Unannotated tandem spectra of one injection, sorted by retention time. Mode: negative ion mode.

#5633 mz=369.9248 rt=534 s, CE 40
202.079, 100
203.087, 84
201.072, 31
59.014, 25
235.974, 8
193.964, 8

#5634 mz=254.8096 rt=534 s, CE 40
202.079, 100
203.087, 83
201.071, 28
254.809, 25
115.921, 21
212.915, 7
154.948, 7
194.904, 6
99.926, 4
220.223, 3

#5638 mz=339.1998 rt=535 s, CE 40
339.200, 100
202.079, 96
203.087, 91
183.012, 32
201.071, 30
184.020, 4
299.209, 4

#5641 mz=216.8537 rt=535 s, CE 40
199.851, 100
116.929, 78
216.854, 71
202.079, 20
203.087, 16
59.014, 13
201.071, 6
99.926, 4
174.993, 4

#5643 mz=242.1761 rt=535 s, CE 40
202.079, 100
203.087, 93
201.071, 30
242.177, 24
225.150, 10
79.962, 3
181.160, 3

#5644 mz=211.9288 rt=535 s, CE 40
167.929, 100
202.079, 67
203.087, 51
169.909, 49
185.940, 45
201.071, 22
187.919, 21
149.919, 14
59.014, 14
152.916, 7
151.898, 6
108.926, 5
64.970, 5
76.970, 3
99.926, 3
63.962, 3

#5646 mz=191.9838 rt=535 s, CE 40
59.014, 100
132.971, 17
176.961, 11
146.311, 7
78.596, 6
67.416, 6

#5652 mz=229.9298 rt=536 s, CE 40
202.079, 100
203.087, 81
201.072, 24
202.103, 3

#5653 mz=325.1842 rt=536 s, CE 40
203.087, 100
202.079, 97
325.185, 83
201.071, 32
183.013, 30
202.054, 5

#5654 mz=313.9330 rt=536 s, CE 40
203.087, 100
202.079, 98
201.071, 33
269.944, 29
313.935, 12
254.920, 8
67.975, 3
61.032, 3

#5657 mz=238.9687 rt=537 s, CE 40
202.079, 100
203.087, 87
59.014, 65
201.071, 32
116.929, 20
223.029, 20
115.921, 15
194.907, 13
61.988, 10
207.042, 9
196.980, 9
142.925, 5
220.902, 4
176.896, 4
91.022, 3

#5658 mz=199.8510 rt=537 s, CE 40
199.852, 100
99.926, 50
66.819, 12

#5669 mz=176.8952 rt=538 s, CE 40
176.896, 100
94.981, 39
107.986, 34
70.974, 28

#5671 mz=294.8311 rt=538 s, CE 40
202.079, 100
203.087, 84
276.821, 49
201.071, 27
116.929, 20
294.833, 16
259.818, 14
194.907, 9
176.896, 7
96.961, 6
202.054, 3

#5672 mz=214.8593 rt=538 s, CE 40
202.079, 100
203.087, 96
197.857, 56
214.860, 33
201.071, 31
116.929, 22
114.934, 22
170.925, 3

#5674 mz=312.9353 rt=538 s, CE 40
202.079, 100
203.087, 82
201.071, 31
253.922, 21
268.946, 9
312.934, 8
271.842, 6
229.886, 4
285.913, 4
203.051, 4

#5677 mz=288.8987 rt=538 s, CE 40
202.079, 100
203.087, 96
229.885, 70
244.909, 43
201.072, 34
288.899, 31
246.889, 8
226.900, 5
59.014, 5
270.889, 4
261.877, 4

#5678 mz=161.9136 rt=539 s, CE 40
115.921, 100
161.914, 21
117.929, 11
66.010, 4
143.925, 3

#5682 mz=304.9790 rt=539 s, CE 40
202.079, 100
203.087, 98
201.071, 39
304.978, 16
162.917, 11
177.903, 10
144.906, 8
85.030, 6
178.911, 4
218.943, 4
200.934, 4
201.942, 3

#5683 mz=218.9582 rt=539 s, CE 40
202.079, 100
203.087, 81
201.850, 34
201.072, 32
116.929, 13
159.946, 12
174.969, 9
115.955, 9
118.927, 7
59.014, 7
117.929, 3

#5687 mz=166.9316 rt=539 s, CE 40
148.973, 100
166.932, 52
68.996, 39
78.007, 21
135.111, 20
68.914, 17

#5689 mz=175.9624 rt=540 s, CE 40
59.014, 100
87.983, 99
131.973, 55
69.878, 43
76.108, 42
86.042, 40

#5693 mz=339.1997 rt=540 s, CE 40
339.201, 100
202.079, 93
203.087, 83
183.012, 40
201.072, 25

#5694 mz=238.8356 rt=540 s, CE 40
202.079, 100
203.087, 77
59.014, 71
238.837, 29
116.929, 26
201.073, 25
223.029, 23
115.921, 20
194.907, 12
61.989, 9
207.042, 8
196.980, 5
142.925, 4
179.955, 4
176.895, 4
189.223, 3

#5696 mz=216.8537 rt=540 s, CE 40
199.851, 100
116.928, 82
216.854, 74
202.079, 19
203.087, 16
59.014, 12
201.072, 5
99.926, 5
174.992, 4

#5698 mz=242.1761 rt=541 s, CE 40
202.079, 100
203.087, 91
242.176, 31
201.072, 29
225.150, 12
181.161, 6
202.103, 4
173.093, 4
134.025, 4
78.959, 3

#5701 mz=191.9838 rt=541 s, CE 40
59.014, 100
99.926, 15
132.970, 13
176.961, 9
132.821, 7

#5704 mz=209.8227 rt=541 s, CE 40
202.079, 100
203.087, 89
209.823, 37
201.072, 30
99.926, 16
84.991, 6

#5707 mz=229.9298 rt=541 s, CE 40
202.079, 100
203.087, 91
201.071, 33
123.945, 5
126.079, 4

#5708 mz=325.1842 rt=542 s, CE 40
202.079, 100
203.087, 93
325.185, 93
183.013, 30
201.072, 28
184.021, 3
194.125, 3
202.054, 3

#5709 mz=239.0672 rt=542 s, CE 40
202.079, 100
203.087, 82
59.014, 71
239.068, 46
223.029, 29
201.072, 28
116.929, 24
115.921, 21
194.905, 18
61.988, 9
196.980, 8
207.041, 7
176.896, 6
142.925, 4
99.926, 4
220.903, 4
206.932, 3
202.058, 3

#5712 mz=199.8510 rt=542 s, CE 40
199.851, 100
99.926, 39
71.959, 11
63.055, 11

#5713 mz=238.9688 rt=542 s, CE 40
202.079, 100
203.087, 89
59.014, 62
201.071, 27
223.028, 24
116.928, 23
115.921, 17
194.906, 9
207.042, 9
61.988, 7
196.979, 5
135.966, 5
142.926, 4
176.895, 3
192.092, 3

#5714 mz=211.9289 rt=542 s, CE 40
167.929, 100
202.079, 67
203.087, 60
185.940, 44
169.909, 43
201.071, 22
187.919, 21
149.919, 12
59.014, 11
151.899, 8
152.917, 6
108.926, 4
64.970, 4
99.926, 4
76.971, 4
63.963, 3

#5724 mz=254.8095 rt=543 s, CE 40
202.079, 100
203.087, 79
201.071, 26
115.921, 18
254.810, 18
212.914, 7
154.948, 6
194.905, 6
194.927, 3

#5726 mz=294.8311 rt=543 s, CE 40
202.079, 100
203.087, 93
276.820, 53
201.071, 30
116.929, 24
259.817, 17
294.831, 14
194.906, 10
176.895, 6
96.960, 6
244.833, 4
190.968, 4
260.737, 3

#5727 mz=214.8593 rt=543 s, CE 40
202.079, 100
203.087, 92
197.857, 53
214.860, 33
201.072, 28
114.934, 19
116.929, 17
61.989, 4
170.925, 4
202.976, 3

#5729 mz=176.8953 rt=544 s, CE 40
176.895, 100
76.971, 50
94.981, 40
70.950, 33

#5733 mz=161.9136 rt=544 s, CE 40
115.921, 100
161.914, 17
117.928, 13
143.925, 3
66.010, 3
120.033, 3

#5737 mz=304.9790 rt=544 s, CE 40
202.079, 100
203.087, 87
201.072, 29
304.979, 19
162.916, 15
218.943, 7
177.903, 7
85.030, 7
178.911, 5
144.906, 5
100.934, 4
201.940, 4
200.932, 4
246.087, 3
83.966, 3
50.006, 3

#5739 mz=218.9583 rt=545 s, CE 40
202.079, 100
203.087, 98
201.850, 36
201.072, 33
159.946, 19
116.929, 14
115.956, 12
118.927, 10
174.969, 10
117.929, 9
162.916, 7
59.014, 7

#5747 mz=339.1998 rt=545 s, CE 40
202.079, 100
339.200, 89
203.087, 86
183.012, 37
201.071, 30
199.852, 5

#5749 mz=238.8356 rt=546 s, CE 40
202.079, 100
203.087, 87
59.014, 44
201.071, 30
238.836, 22
116.929, 18
115.921, 15
223.028, 15
194.906, 14
196.980, 6
61.989, 6
207.041, 5
202.054, 4
142.926, 4
176.894, 3

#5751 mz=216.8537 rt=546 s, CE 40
199.851, 100
116.929, 81
216.854, 73
202.079, 22
203.087, 20
59.014, 11
201.072, 7
99.926, 5
174.992, 3

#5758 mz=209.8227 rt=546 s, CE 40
202.079, 100
203.087, 83
201.071, 35
209.823, 30
99.926, 20
84.991, 7
203.048, 5
202.103, 4

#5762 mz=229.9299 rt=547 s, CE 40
202.079, 100
203.087, 85
201.072, 30
202.103, 4

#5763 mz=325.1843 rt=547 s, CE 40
202.079, 100
203.087, 84
325.185, 74
201.071, 27
183.012, 26
184.022, 3

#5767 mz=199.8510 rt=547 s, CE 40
199.851, 100
99.926, 32
134.002, 12
180.887, 10

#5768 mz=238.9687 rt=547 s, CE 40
202.079, 100
203.087, 89
59.014, 49
201.072, 32
223.029, 25
116.929, 24
115.921, 17
194.906, 15
61.988, 9
196.980, 8
176.895, 7
207.043, 7
142.926, 5
179.955, 3
85.114, 3

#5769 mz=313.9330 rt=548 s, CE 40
202.079, 100
203.087, 100
201.072, 30
269.944, 27
313.935, 13
254.922, 8
271.924, 4
202.054, 4

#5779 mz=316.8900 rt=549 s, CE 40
202.079, 100
203.087, 88
116.929, 54
201.071, 29
194.906, 14
229.160, 9
199.852, 4
202.054, 3

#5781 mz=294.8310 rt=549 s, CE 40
202.079, 100
203.087, 91
276.821, 61
201.072, 33
116.929, 18
294.832, 17
259.819, 16
96.960, 6
194.906, 6
176.895, 5

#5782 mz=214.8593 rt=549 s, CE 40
202.079, 100
203.087, 88
197.856, 52
214.860, 35
201.072, 32
116.928, 22
114.934, 19
170.925, 6
197.877, 5
61.989, 4
202.978, 3
106.053, 3

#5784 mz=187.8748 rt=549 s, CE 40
187.875, 100
143.896, 30
128.872, 22
170.416, 14
84.491, 14
152.649, 13

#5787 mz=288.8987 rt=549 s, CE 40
202.079, 100
203.087, 96
229.886, 73
244.909, 44
201.072, 34
288.899, 21
246.888, 9
270.889, 5
261.876, 4
226.897, 4

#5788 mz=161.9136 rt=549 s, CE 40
115.921, 100
161.913, 19
117.929, 11
66.010, 4

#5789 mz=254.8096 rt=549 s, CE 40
202.079, 100
203.087, 75
201.071, 24
254.809, 19
115.921, 17
212.914, 7
194.904, 6
154.947, 4

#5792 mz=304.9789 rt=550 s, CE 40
202.079, 100
203.087, 72
201.071, 24
162.916, 20
304.980, 17
177.904, 12
85.030, 11
218.941, 6
201.939, 5
200.933, 4
178.910, 4
59.014, 3
200.871, 3

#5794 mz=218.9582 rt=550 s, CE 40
202.079, 100
203.087, 92
201.851, 39
201.072, 34
116.929, 20
159.945, 19
115.955, 18
118.928, 12
162.916, 12
174.969, 9
59.014, 8
202.100, 7
117.928, 6
145.958, 4
137.075, 4
175.159, 3

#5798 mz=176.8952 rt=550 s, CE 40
176.895, 100
94.981, 73
59.014, 51
76.970, 44

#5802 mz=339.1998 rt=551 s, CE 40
339.200, 100
202.079, 75
203.087, 69
183.012, 42
201.071, 24
199.849, 4
184.018, 4
279.949, 3

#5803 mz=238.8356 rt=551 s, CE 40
202.079, 100
203.087, 91
59.014, 60
238.836, 33
201.071, 32
116.929, 32
194.906, 24
223.028, 23
115.921, 21
61.988, 9
196.980, 8
202.056, 8
207.042, 8
176.895, 7
142.924, 6
202.103, 5

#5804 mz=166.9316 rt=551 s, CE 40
148.974, 100
166.932, 95
138.954, 34
68.996, 31

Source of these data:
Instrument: Thermo Orbitrap Exploris 120
Run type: pooled QC
Run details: chromatography: HILIC; Premier ZHILIC column (2.1 × 100 mm, 1.7 μm); material: Colon
Data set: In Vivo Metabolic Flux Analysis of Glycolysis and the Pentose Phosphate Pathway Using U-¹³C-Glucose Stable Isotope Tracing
